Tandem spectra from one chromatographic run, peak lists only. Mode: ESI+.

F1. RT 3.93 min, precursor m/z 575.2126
337.1043=100.0,
261.1076=52.1,
338.1053=22.0,
262.1111=14.7,
335.1821=8.7,
339.1061=8.5,
335.2094=6.2,
215.0501=6.0,
117.0705=5.8,
219.0659=5.8,
372.1830=5.8,
229.9443=5.6,
165.1630=5.3,
210.0300=5.3,
265.1054=5.3,
275.1696=5.3,
277.2578=5.3,
313.0971=5.3

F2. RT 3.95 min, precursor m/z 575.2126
337.1033=100.0,
261.1086=28.4,
338.1091=18.6,
262.1126=6.6,
339.1146=6.6,
197.0156=6.3,
365.1348=5.3,
455.2325=4.5,
173.0559=4.4,
153.0942=4.0,
178.9933=4.0,
263.0699=4.0,
266.1780=4.0,
307.2009=3.9,
341.1202=3.9,
363.2277=3.9,
401.0835=3.9,
143.1055=3.7

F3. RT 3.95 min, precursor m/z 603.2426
365.1346=100.0,
366.1393=21.4,
261.1081=21.3,
262.1116=11.9,
367.1471=6.6,
356.1015=4.2,
167.0746=4.1,
293.1751=3.8,
368.1474=3.5,
125.1153=3.4,
250.1405=3.4,
397.1156=3.4,
129.9922=3.3,
131.0831=3.2,
266.0839=3.2,
595.3964=3.2,
123.0799=3.0,
158.1012=3.0

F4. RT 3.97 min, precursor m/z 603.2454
365.1350=100.0,
261.1097=35.3,
366.1376=23.8,
262.1095=10.0,
367.1417=9.5,
133.0657=6.9,
593.3654=5.5,
259.1761=4.8,
469.2913=4.5,
243.0987=4.3,
304.1732=4.3,
207.1356=4.2,
374.2108=4.2,
456.0601=4.2,
600.0480=4.2,
104.0453=4.0,
225.0444=4.0,
259.0993=4.0

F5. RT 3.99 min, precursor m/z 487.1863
325.1424=100.0,
326.1437=29.6,
261.1093=29.2,
177.0516=12.5,
146.0372=9.3,
178.0621=9.3,
133.0656=8.0,
249.1450=7.1,
131.0461=6.9,
327.1412=6.9,
193.1226=6.5,
149.0573=6.3,
374.1378=6.0,
132.0526=5.8,
237.0763=5.8,
275.1003=5.8,
328.1549=5.6,
125.0960=5.4

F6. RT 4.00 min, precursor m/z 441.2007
441.2065=100.0,
347.2242=9.7,
197.0713=9.0,
137.1024=6.9,
269.1345=6.9,
439.2287=6.9,
268.1751=6.6,
125.1264=6.4,
301.2156=6.4,
308.1667=6.4,
403.1192=6.4,
197.1439=6.1,
231.1260=6.1,
261.1102=6.1,
348.1622=6.1,
365.1625=6.1,
304.0725=5.9,
308.9595=5.9

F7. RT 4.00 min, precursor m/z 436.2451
401.2184=100.0,
245.1357=76.7,
227.1274=54.7,
231.1229=44.0,
213.1095=28.3,
433.2496=26.4,
419.2378=25.8,
263.1439=22.0,
249.1461=21.4,
383.2056=21.4,
228.1027=20.7,
209.0801=18.9,
97.1017=18.2,
142.0963=17.0,
258.0952=17.0,
315.1477=17.0,
385.2092=16.3,
317.1486=15.7

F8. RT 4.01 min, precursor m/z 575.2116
337.1047=100.0,
261.1074=52.1,
338.1066=24.3,
262.1102=10.5,
339.1011=7.0,
361.2371=6.5,
365.1346=5.3,
263.1085=5.1,
334.1715=5.1,
354.1530=4.2,
394.1929=4.2,
452.2128=4.2,
456.7309=4.2,
191.0888=4.0,
247.1215=4.0,
377.1046=4.0,
400.9121=4.0,
430.2722=4.0

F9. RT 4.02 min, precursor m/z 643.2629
181.0484=100.0,
343.0999=42.0,
199.0583=12.4,
182.0543=8.9,
417.1540=7.9,
344.1078=7.5,
153.0545=6.3,
418.1630=6.0,
107.0807=5.2,
297.1747=4.7,
283.0765=4.6,
391.1892=4.5,
140.0464=4.4,
125.0596=4.1,
345.1062=3.9,
175.1097=3.8,
363.2122=3.6,
307.0727=3.5

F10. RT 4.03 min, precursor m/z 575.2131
337.1031=100.0,
261.1094=52.4,
338.1110=12.3,
358.0870=12.3,
335.1844=9.5,
262.1093=8.7,
539.3420=7.3,
337.1923=7.1,
334.2041=6.5,
460.1728=6.5,
304.1833=6.3,
131.0869=6.0,
196.0761=5.8,
324.1942=5.8,
166.0917=5.4,
192.0712=5.4,
223.0860=5.4,
519.3034=5.4

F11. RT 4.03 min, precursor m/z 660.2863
181.0480=100.0,
343.0989=46.6,
199.0579=15.1,
182.0524=12.9,
157.0853=12.0,
155.0709=11.7,
538.6787=11.4,
140.0419=11.1,
423.1507=10.3,
301.0947=10.0,
137.0652=9.1,
434.2444=8.6,
149.0950=8.0,
337.0999=8.0,
412.6527=8.0,
148.9868=7.7,
423.7521=7.7,
426.2482=7.7

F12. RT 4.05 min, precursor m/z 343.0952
163.0753=100.0,
105.0324=70.3,
181.0499=25.6,
223.1326=21.2,
289.1751=20.5,
164.0774=15.0,
106.0361=13.5,
291.1902=12.8,
309.2060=12.5,
215.0227=11.7,
261.1514=9.5,
273.1855=9.5,
341.0912=9.5,
121.0678=9.2,
136.0963=9.2,
156.0231=9.2,
325.1974=9.2,
269.2617=8.8

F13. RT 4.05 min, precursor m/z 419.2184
401.2156=100.0,
213.1102=61.3,
227.1279=43.4,
383.2049=37.6,
245.1387=32.7,
231.1216=31.9,
189.1116=10.2,
214.1151=9.5,
228.1337=7.3,
369.2451=6.9,
387.2375=6.6,
199.1411=6.2,
356.1951=6.2,
402.2153=6.2,
417.2266=6.2,
141.0920=6.0,
246.1405=6.0,
299.1454=6.0

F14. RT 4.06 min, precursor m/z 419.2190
401.2154=100.0,
227.1271=76.8,
383.2071=38.4,
213.1116=34.3,
231.1211=30.4,
387.2361=29.0,
402.2164=28.5,
245.1377=26.8,
261.1070=18.4,
217.1429=15.9,
384.2108=15.7,
228.1299=12.6,
232.1183=10.4,
403.2182=10.4,
157.0849=10.1,
246.1388=9.7,
417.1582=7.5,
181.0518=6.5

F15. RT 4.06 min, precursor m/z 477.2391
163.0753=100.0,
239.1267=59.5,
105.0326=21.3,
117.0901=19.6,
164.0783=18.6,
240.1298=11.4,
106.0356=7.3,
123.0415=5.5,
118.0936=4.2,
193.1197=3.8,
445.2498=3.5,
261.1044=3.4,
227.1229=3.3,
277.1484=2.9,
459.2690=2.9,
258.1016=2.8,
461.2887=2.8,
105.0556=2.5

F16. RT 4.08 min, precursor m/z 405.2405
217.1432=100.0,
387.2365=86.0,
245.1380=77.3,
227.1264=30.8,
369.2244=25.2,
388.2388=24.9,
370.2289=18.3,
171.1016=17.8,
125.0945=14.0,
143.1053=11.7,
246.1375=10.9,
313.1992=9.7,
349.2386=8.4,
149.0208=7.9,
189.1104=7.9,
234.1202=7.9,
288.1447=7.6,
162.0679=7.4

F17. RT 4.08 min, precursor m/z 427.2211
284.0701=100.0,
395.2733=78.0,
395.2384=74.0,
189.1232=70.0,
295.1901=70.0,
95.0891=56.0,
387.2029=54.0,
99.0420=52.0,
205.1685=52.0,
205.0575=50.0,
211.1376=50.0,
258.0983=50.0,
275.2484=50.0,
267.1127=48.0,
290.7661=48.0,
313.1671=48.0,
394.2553=48.0,
129.0756=46.0

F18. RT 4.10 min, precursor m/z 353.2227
351.2109=100.0,
261.1930=70.0,
159.0817=65.0,
183.0134=62.5,
214.1237=62.5,
336.1660=62.5,
210.1018=60.0,
242.0594=60.0,
328.1222=60.0,
139.0695=57.5,
223.1602=57.5,
230.1099=57.5,
252.2389=57.5,
297.1781=57.5,
337.2353=57.5,
341.6562=57.5,
122.1090=55.0,
196.1401=55.0

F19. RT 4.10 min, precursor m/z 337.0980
335.1853=100.0,
257.2447=88.7,
224.1176=63.6,
233.1114=59.1,
317.2370=59.1,
175.1149=56.8,
107.0871=54.5,
151.0396=54.5,
193.1252=54.5,
276.2224=54.5,
281.1324=54.5,
323.1425=54.5,
303.2374=52.3,
92.0461=50.0,
235.0033=50.0,
179.1049=47.7,
299.2312=47.7,
129.0462=45.4

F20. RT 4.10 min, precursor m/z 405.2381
387.2372=100.0,
369.2245=34.2,
245.1367=33.7,
227.1271=27.2,
388.2389=22.9,
217.1410=21.9,
389.2432=11.5,
246.1380=8.5,
189.1116=7.8,
385.2556=7.4,
370.2250=6.8,
171.1025=6.5,
294.2149=6.2,
228.1332=5.6,
295.1924=5.3,
218.1446=5.2,
191.1437=4.9,
293.2078=4.7

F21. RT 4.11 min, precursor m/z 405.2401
387.2368=100.0,
245.1368=22.7,
369.2256=22.2,
217.1412=21.9,
388.2404=21.4,
227.1269=20.1,
189.1120=7.2,
125.0956=6.2,
171.1011=6.1,
389.2347=6.1,
218.1448=5.8,
370.2319=4.5,
199.1302=4.0,
246.1372=3.9,
371.2416=3.3,
293.2119=3.0,
172.1038=2.8,
228.1282=2.8

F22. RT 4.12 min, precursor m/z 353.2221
351.2069=100.0,
333.1996=38.2,
335.2226=34.5,
209.1152=30.9,
133.1009=30.0,
199.1140=23.6,
95.0865=21.8,
153.0523=20.9,
264.1783=20.9,
295.0809=20.9,
320.1759=20.9,
191.0750=20.0,
293.1756=20.0,
311.1299=20.0,
127.1090=19.1,
128.0612=19.1,
134.0721=19.1,
181.1034=19.1

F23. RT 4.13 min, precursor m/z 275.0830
257.2439=100.0,
147.1143=90.8,
225.1187=60.0,
221.1539=50.9,
113.0941=47.3,
145.0981=47.3,
163.0387=47.3,
249.1162=47.3,
101.0954=43.6,
106.0339=43.6,
121.1032=43.6,
235.0032=43.6,
256.1949=43.6,
155.1005=41.8,
251.0939=41.8,
253.0383=41.8,
92.0594=40.0,
161.0091=40.0

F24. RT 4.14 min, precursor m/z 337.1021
337.1021=100.0,
239.2342=11.7,
335.1833=9.6,
257.2439=8.1,
209.0914=5.8,
257.9896=5.6,
276.2652=5.6,
110.0449=5.4,
239.0989=5.4,
105.0719=5.0,
259.2078=5.0,
281.8347=5.0,
318.1582=5.0,
160.9889=4.8,
243.2113=4.8,
145.1053=4.6,
173.0583=4.6,
251.0246=4.6

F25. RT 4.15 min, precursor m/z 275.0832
257.2465=100.0,
258.2462=38.6,
180.0827=37.1,
219.1009=37.1,
245.1407=37.1,
266.2133=37.1,
193.0809=35.7,
167.1464=34.3,
191.9885=34.3,
213.0834=34.3,
249.0974=34.3,
145.0909=32.8,
191.0969=32.8,
182.0705=31.4,
239.0282=31.4,
259.2046=31.4,
273.1780=31.4,
141.1168=30.0

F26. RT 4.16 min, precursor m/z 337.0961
335.2184=100.0,
335.1833=39.7,
135.0822=37.2,
312.1406=33.3,
120.0526=32.1,
317.2157=32.1,
282.1620=30.8,
123.1173=29.5,
235.1221=29.5,
216.8934=28.2,
242.0872=28.2,
258.2516=26.9,
147.1120=25.6,
169.0798=25.6,
293.1679=25.6,
91.0531=24.4,
166.1224=24.4,
297.1609=24.4

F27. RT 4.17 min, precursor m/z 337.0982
337.1018=100.0,
335.2184=16.9,
287.1668=8.4,
183.1183=5.4,
183.0994=5.2,
213.1096=4.8,
267.0997=4.8,
245.1470=4.5,
211.0596=4.3,
233.1539=4.3,
283.1883=4.3,
299.2055=4.1,
335.1759=4.1,
143.0863=3.9,
254.0356=3.9,
123.0798=3.8,
183.0618=3.8,
191.1520=3.8

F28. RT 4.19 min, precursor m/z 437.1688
435.2675=100.0,
377.1578=92.0,
235.1302=33.9,
317.1510=26.4,
401.2137=26.4,
378.1566=25.9,
379.1613=17.8,
435.1494=17.8,
268.1633=16.7,
109.0669=15.5,
329.1855=15.5,
270.2282=14.4,
283.1548=14.4,
316.1084=14.4,
399.2695=14.4,
257.1168=13.8,
287.0860=13.8,
320.1581=13.8

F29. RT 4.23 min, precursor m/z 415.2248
227.1278=100.0,
261.1078=87.8,
397.2226=71.7,
189.1114=69.7,
125.0980=61.6,
171.1007=55.5,
197.1131=54.5,
413.3731=41.4,
228.1259=40.4,
381.2196=38.4,
209.1144=36.3,
259.0916=36.3,
262.1122=36.3,
276.0637=30.3,
260.1016=28.3,
135.0845=26.3,
143.0839=26.3,
91.0626=25.3

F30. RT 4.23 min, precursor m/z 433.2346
245.1379=100.0,
227.1265=59.5,
415.2294=50.0,
397.2206=19.7,
416.2310=15.9,
246.1410=14.0,
125.0946=7.4,
228.1304=7.4,
189.1104=7.2,
398.2287=6.6,
171.1009=6.0,
417.2345=4.6,
172.1040=4.5,
107.0833=4.0,
91.0550=3.3,
377.1584=2.9,
161.0646=2.4,
249.1538=2.4

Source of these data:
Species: Homo sapiens
Instrument: maXis
Study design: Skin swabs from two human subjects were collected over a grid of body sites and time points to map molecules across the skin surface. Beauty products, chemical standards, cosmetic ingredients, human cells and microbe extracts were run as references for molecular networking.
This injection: material: skin swab
Title: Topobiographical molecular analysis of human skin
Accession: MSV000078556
